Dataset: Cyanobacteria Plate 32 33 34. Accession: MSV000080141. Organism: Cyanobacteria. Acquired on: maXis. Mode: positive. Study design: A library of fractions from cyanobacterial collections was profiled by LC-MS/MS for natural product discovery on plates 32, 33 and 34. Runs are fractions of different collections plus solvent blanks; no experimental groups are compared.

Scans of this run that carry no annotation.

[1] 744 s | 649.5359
Ion m/z	relative abundance
255.1046	166
335.2185	126
646.5215	94
646.5574	111
647.5451	186
649.5356	1000

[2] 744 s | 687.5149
Ion m/z	relative abundance
395.2766	229
396.2737	59
684.5089	50
685.4236	66
685.4654	75
685.5586	227
687.5141	1000

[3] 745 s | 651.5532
Ion m/z	relative abundance
155.0712	22
215.0917	25
335.2206	15
375.2997	10
545.7151	11
587.6962	11
648.5638	12
649.4681	11
649.5354	82
649.7388	11
651.5532	1000

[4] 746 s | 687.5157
Ion m/z	relative abundance
395.2779	143
396.2785	48
407.3147	72
439.3486	44
575.3908	48
684.5469	46
685.4390	105
685.5022	68
685.5532	123
687.5176	1000

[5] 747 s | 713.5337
Ion m/z	relative abundance
647.4905	25
709.5737	33
710.5831	29
711.4352	36
711.5233	32
713.5335	1000

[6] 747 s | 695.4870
Ion m/z	relative abundance
107.0910	50
141.0567	80
181.0507	80
391.2416	61
439.2381	66
467.2753	109
691.5021	55
693.5364	58
693.5859	53
695.4858	1000

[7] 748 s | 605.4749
Ion m/z	relative abundance
545.4586	84
603.4435	49
605.4761	1000

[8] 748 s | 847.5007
Ion m/z	relative abundance
492.2631	47
515.2396	60
517.2620	45
531.2401	402
532.2352	155
559.2364	328
560.2374	162
591.2607	549
592.2618	220
593.2697	59
609.2700	50
845.4671	45
845.6200	82
847.5015	1000

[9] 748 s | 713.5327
Ion m/z	relative abundance
309.2759	33
310.2801	9
311.2888	11
601.4191	9
641.4432	9
709.5899	8
710.5844	9
711.4344	9
711.5397	7
713.5321	1000

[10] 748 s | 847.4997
Ion m/z	relative abundance
485.2303	52
515.2471	60
516.2442	53
531.2389	327
532.2444	146
533.2527	50
559.2347	265
560.2368	109
591.2598	645
592.2606	212
593.2687	59
845.4933	46
845.6115	129
847.4999	1000

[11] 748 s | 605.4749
Ion m/z	relative abundance
545.4522	65
603.4531	30
605.4753	1000

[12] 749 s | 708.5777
Ion m/z	relative abundance
121.0671	39
124.0853	97
233.1848	59
262.2537	48
277.2208	41
309.2796	1000
310.2801	154
547.4990	42
572.5060	49
691.5531	39
705.5427	58
706.4901	46
708.5775	479

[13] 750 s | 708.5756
Ion m/z	relative abundance
147.0780	24
233.1865	42
262.2527	31
277.2165	38
309.2783	1000
310.2828	243
546.4902	26
706.4623	40
706.7308	33
708.5772	301
